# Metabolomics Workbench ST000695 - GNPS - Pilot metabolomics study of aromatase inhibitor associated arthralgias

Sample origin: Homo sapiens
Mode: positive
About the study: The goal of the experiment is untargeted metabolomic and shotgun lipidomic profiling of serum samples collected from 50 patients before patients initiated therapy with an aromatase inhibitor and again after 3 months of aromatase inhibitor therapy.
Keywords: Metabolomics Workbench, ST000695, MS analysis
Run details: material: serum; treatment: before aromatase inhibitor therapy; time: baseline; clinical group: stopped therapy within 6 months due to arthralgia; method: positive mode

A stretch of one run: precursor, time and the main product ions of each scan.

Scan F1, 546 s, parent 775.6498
775.6470 100
184.0772 9
658.6494 6
59.0623 5
709.3647 4
676.6730 4
709.3757 3
715.4730 3
666.5892 3
717.5822 2
713.6312 1
463.2172 1
185.0753 1

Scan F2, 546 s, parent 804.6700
804.6735 100
575.5004 22
573.4833 17
601.5219 10
184.0723 9
621.4814 6
493.4367 4
745.4807 3
493.4153 3
545.4510 2
787.6473 2
495.4424 2
547.4603 2
601.4904 2
746.6122 1
763.4172 1
521.4531 1
533.4181 1
769.6397 1
744.5389 1
185.0730 1
577.5110 1
707.3413 1
745.4597 1
603.5380 1
505.3899 1
801.9666 1
751.7635 1
745.5435 1
59.0615 1
603.5097 1

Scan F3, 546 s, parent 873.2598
873.2598 100
815.6990 16
184.0727 13
59.0623 5
856.7413 5
195.0388 3
814.6884 2

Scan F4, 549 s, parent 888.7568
853.7238 100
888.7551 87
597.4845 15
591.4893 14
575.4981 14
590.4838 11
601.5134 8
573.4859 7
871.7328 7
589.4785 6
599.5007 5
830.6946 4
603.5298 3

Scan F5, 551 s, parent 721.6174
580.5346 100
59.0639 51
184.0713 23
365.3176 19
704.5996 19
622.6534 19
685.7007 12
451.2230 11
653.6527 9
424.3903 7
205.0849 7
658.6072 6
254.2580 6
527.2109 5

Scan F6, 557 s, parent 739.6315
739.6417 100
680.6158 43
722.5800 12
521.4384 11
522.4408 9
442.3826 8
522.4628 7
704.7056 7
440.3605 6
681.6123 6
681.6425 6
722.6274 5
521.4649 4
519.4420 4
80.9461 3
722.4699 3
80.0526 2
520.4402 2
133.0813 1
59.0661 1
439.3896 1

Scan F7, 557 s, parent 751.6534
751.6430 100
710.3818 33
733.5072 10
369.3543 10
59.0622 9
734.5339 7

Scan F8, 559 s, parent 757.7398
757.7418 100
100.1131 32
697.5853 32
337.2425 9
338.2431 8
355.2580 2
715.5989 2
83.0870 2
696.5705 2
184.0720 2
356.2514 2
398.3052 2
740.6507 1

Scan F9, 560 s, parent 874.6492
680.6158 100
874.6428 94
217.0178 41

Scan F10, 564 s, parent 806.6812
806.6845 100
495.4402 41
575.5031 37
577.5162 33
184.0728 15
603.5360 7
523.4679 7
789.6506 6
702.5970 6
549.4819 3
502.4924 3
533.4196 3
264.2671 3
789.7547 3
747.4703 3
601.5173 2
789.6882 2
576.5074 2
313.2732 2
771.6444 2
748.6044 2
623.4897 2
521.4547 2

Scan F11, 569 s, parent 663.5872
369.3504 100
295.2261 23
277.2160 10
495.2625 5
607.3853 3
161.1323 3

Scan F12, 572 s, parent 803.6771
803.6857 100
523.5243 14
522.5239 10
785.7505 8
785.7275 8
59.0636 6
523.5461 5
184.0731 4
506.4320 4
786.7101 4
785.7828 4
548.4717 4
505.4277 3
521.4973 3
786.6717 3
745.5928 3
599.4943 2
505.4150 2
786.7766 2
600.5156 1
562.4986 1
541.5370 1
600.4918 1
427.3132 1
264.2694 1
185.0776 1
369.3517 1
220.1762 1
611.9043 1
266.2815 1
505.4896 1
758.5632 1
750.4880 1
743.5486 1
506.4044 1
500.6954 1

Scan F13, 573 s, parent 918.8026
918.7965 100
883.7682 47
601.5128 37
603.5308 26
619.5164 5
901.7794 3
599.4941 2
618.5186 2
865.7562 2
605.5438 2
621.5342 2
339.2899 2
617.5063 1
620.5376 1

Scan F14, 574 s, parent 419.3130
149.0228 100
402.2300 33
314.9882 22
71.0865 14
127.1467 14
275.1606 14
334.1692 11
293.1956 11
217.0134 9
195.0357 9
396.2054 8
59.0669 8
293.1672 7
85.1035 6
57.0747 5
366.2182 4
71.0911 3

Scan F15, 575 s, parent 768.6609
768.6703 100
751.6288 21
184.0715 17
151.0762 8
750.7292 8
191.1080 7
733.4957 6
579.5443 4
495.4460 4
205.1223 4
521.4413 3
477.3823 3
709.5132 3
341.3102 2
191.1824 2
750.7094 2
149.1311 2
81.0697 2
177.1653 2
470.4326 2
123.1190 2
709.5244 2
173.1305 2
121.0988 2
203.1823 2
509.4473 1
467.3811 1
463.4161 1
397.3968 1
219.1382 1
163.1503 1
205.1960 1
327.3137 1
301.2117 1
676.0699 1
159.1187 1

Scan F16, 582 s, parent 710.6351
710.6368 100
675.4336 16
669.2399 13
675.5952 11
369.3538 10
395.3626 9
413.3824 4
669.2109 3
371.3613 3
439.4084 2
370.3611 2
413.3661 1
675.4815 1
59.0597 1

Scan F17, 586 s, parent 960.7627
960.7747 100
649.5168 25
943.7206 5
601.5079 5
651.5343 5
615.4849 4
943.7503 4
943.6692 4
625.5198 3
661.4822 3
623.5086 2
766.5655 2
59.0634 2
615.5039 2
925.7190 1
673.4850 1
645.5280 1
603.5483 1
943.8192 1
822.6475 1

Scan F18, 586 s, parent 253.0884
195.0371 100
116.9683 65
59.0638 43
134.9787 6
88.9392 3

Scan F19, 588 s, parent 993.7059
648.4998 100
195.0348 49
647.4977 43
976.7417 14
696.5015 7
337.2753 7
695.4931 6
623.5012 5
621.4986 5
799.6497 4
597.4771 4
645.4839 4
116.9661 4
338.2764 3

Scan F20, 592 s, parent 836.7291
577.5173 100
836.7213 100
549.4863 20
551.5001 16
605.5463 14
523.4716 6
819.6951 6
563.4650 4

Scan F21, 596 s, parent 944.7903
599.5001 100
647.5007 46
927.7387 26
623.5002 11
597.4825 10
625.5124 7
337.2729 6
649.5155 6
311.2373 4

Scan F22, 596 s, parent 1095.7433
1095.7473 100
195.0357 79
901.7136 36
900.7244 4
900.6916 4
851.7250 3
116.9661 2

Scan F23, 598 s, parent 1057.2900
1057.2860 100
195.0344 17
1040.2745 12
355.0750 10
356.0768 10
1038.9503 9
863.6843 7
899.7332 5
230.2487 5
281.0518 4
296.1038 3
505.1154 3
506.0976 2
222.0855 2
221.0829 2
357.0896 2
355.0533 2
283.0481 1

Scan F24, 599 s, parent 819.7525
522.4578 100
602.5203 78
520.4429 64
521.4554 59
574.4903 55
546.4589 50
548.4742 42
576.5052 42
519.4395 37
802.6982 28
524.4738 28
573.4852 24
545.4547 24
601.5153 22
547.4700 21
575.5006 17
523.4687 16
550.4880 12
604.5354 10
549.4860 6
784.6866 6
578.5222 5
263.2365 3
603.5286 3

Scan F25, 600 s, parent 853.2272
599.4989 100
547.4656 94
853.2227 92
573.4810 55
548.7695 51
549.4854 33
545.4484 30
601.5078 24
549.7696 22
571.4590 21
575.4958 21
827.6972 20
612.8823 16
613.8770 12
571.4891 10
263.2329 10
827.7291 8
337.2792 8
549.7971 7
809.6850 6
550.7799 5
211.2033 5
611.8698 5
525.4720 5
547.8046 4
614.8997 4
245.2230 4
844.7463 3
285.2336 3
285.2481 3
499.4279 3
543.4760 3
529.4139 3

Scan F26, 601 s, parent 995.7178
195.0354 100
650.5200 97
649.5151 53
648.5050 31
978.7601 16
674.5168 14
647.5001 12
696.5022 8
992.5906 6
311.2357 6
698.5171 6
339.2895 5
293.2256 4
978.7059 4
116.9681 4
697.5231 3

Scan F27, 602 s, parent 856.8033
601.5168 100
838.7933 46
599.5004 42
559.4698 32
839.7031 30
561.4844 22
535.4717 14
575.5009 13
557.4542 12
597.4849 11
589.5127 8
583.4692 6
558.5585 6
571.4703 5
337.2723 5
585.4900 5
849.6933 5
821.6959 5
339.2901 5
587.4996 4
563.4995 4
264.2684 4
537.4857 4
573.4844 3
603.5342 3

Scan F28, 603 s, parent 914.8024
603.5326 100
897.7503 18
601.5158 8
615.4921 6

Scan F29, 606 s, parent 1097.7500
195.0360 100
1097.7629 100
903.7271 34
902.7247 7
116.9690 5

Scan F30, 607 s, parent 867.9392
579.5214 100
580.5272 91
578.5184 71
611.8775 28
564.8038 22
553.5089 21
850.7427 19
565.4528 16
563.7945 16
570.5466 16
612.8940 16
552.4896 15
593.5190 14
550.4812 14
809.5693 13
551.4883 13
604.5300 12
564.7789 12
565.7937 12
594.5122 11
577.5227 10
523.4714 10
608.5565 10
607.5403 10
607.5627 9
552.5085 8
577.4987 8
606.5593 8
809.6170 7
850.6973 7
850.7891 7
850.6737 6
832.7358 6
849.8156 5
610.5869 5
576.5250 5

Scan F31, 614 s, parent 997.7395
195.0352 100
980.6624 35
652.5355 32
937.7275 28
650.5184 28
649.5103 13
651.5354 12
576.5087 10
575.4951 10
599.5032 8
143.1169 7
877.7203 6
980.8056 4
920.6888 4
116.9659 4
994.6030 4
339.2906 4
920.6386 4
851.7178 3

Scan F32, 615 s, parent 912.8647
894.8500 100
895.7515 22
613.6033 13
615.5220 11
264.2678 9
591.5231 6
614.6061 6
612.5994 6
613.5040 5
265.2729 5
614.5159 5
600.4969 5
601.5137 4
603.5294 4
617.5469 4
895.8110 4
639.5358 4
909.8636 4
625.5242 3
590.5249 3
612.5188 3
562.4940 3
589.5067 3

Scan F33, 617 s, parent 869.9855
852.8363 100
597.4886 74
575.4886 68
811.5650 33
233.1902 17
852.7138 11
313.2632 7
252.2677 6

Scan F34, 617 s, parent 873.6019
576.4999 100
575.4968 89
600.5008 88
856.7380 85
599.4977 73
574.4866 44
578.5172 38
602.5162 33
573.4837 30
577.5139 25
601.5156 16
838.7302 13
263.2359 8
870.9580 7
261.2208 5
313.2726 5
855.7361 5
337.2719 4
264.2396 4
604.5329 3

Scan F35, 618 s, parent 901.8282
602.5140 100
603.5220 99
604.5250 80
601.5071 78
884.7623 72
600.5025 35
605.5361 9
599.4976 9
606.5379 8
866.7528 6
577.5087 3
628.5272 3
627.5215 3
898.8923 3

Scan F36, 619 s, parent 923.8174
578.5178 100
577.5145 71
650.5173 44
906.7551 44
624.5023 36
576.5027 36
602.5183 27
575.4993 23
649.5141 18
623.4987 17
626.5177 15
601.5153 15
604.5340 11
625.5143 7
311.2353 7
603.5299 6
313.2691 6
920.8102 5
339.2874 5
888.7413 4
312.2382 4
293.2245 4
622.4860 4

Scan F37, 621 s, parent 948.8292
603.5323 100
649.5170 52
601.5172 46
931.7715 29
651.5323 13
627.5321 12
339.2889 6
625.5153 5
311.2362 5
647.5002 4
675.5298 4
945.7471 3
313.2531 3

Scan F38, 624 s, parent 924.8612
603.5316 100
625.5159 94
907.7704 85
651.5319 77
577.5163 54
575.5017 47
627.5323 43
601.5168 29
339.2896 15
313.2586 12
287.2366 8
889.7575 8
921.8209 6
269.2256 5
315.2682 5
203.1794 5
265.2519 4
629.5465 3
578.5188 3
599.4995 3
337.2727 3
623.5020 3

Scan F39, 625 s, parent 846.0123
573.4861 100
548.5658 56
601.5202 48
551.5010 36
577.5298 35
828.7869 35
788.6031 18
600.5076 18
547.4853 15
574.5845 12
549.4804 12
549.4952 12
548.4669 12
548.4900 12
547.4625 11
601.5096 8
575.5169 8
551.4804 8
548.4421 8
105.0739 5
546.4525 4

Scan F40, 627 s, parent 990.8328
973.6992 100
990.8360 72
601.5134 15
930.7119 15
577.5211 13
905.7351 10
575.5076 6
575.4875 6
913.6663 5
905.7648 5
931.6745 3
575.5177 3
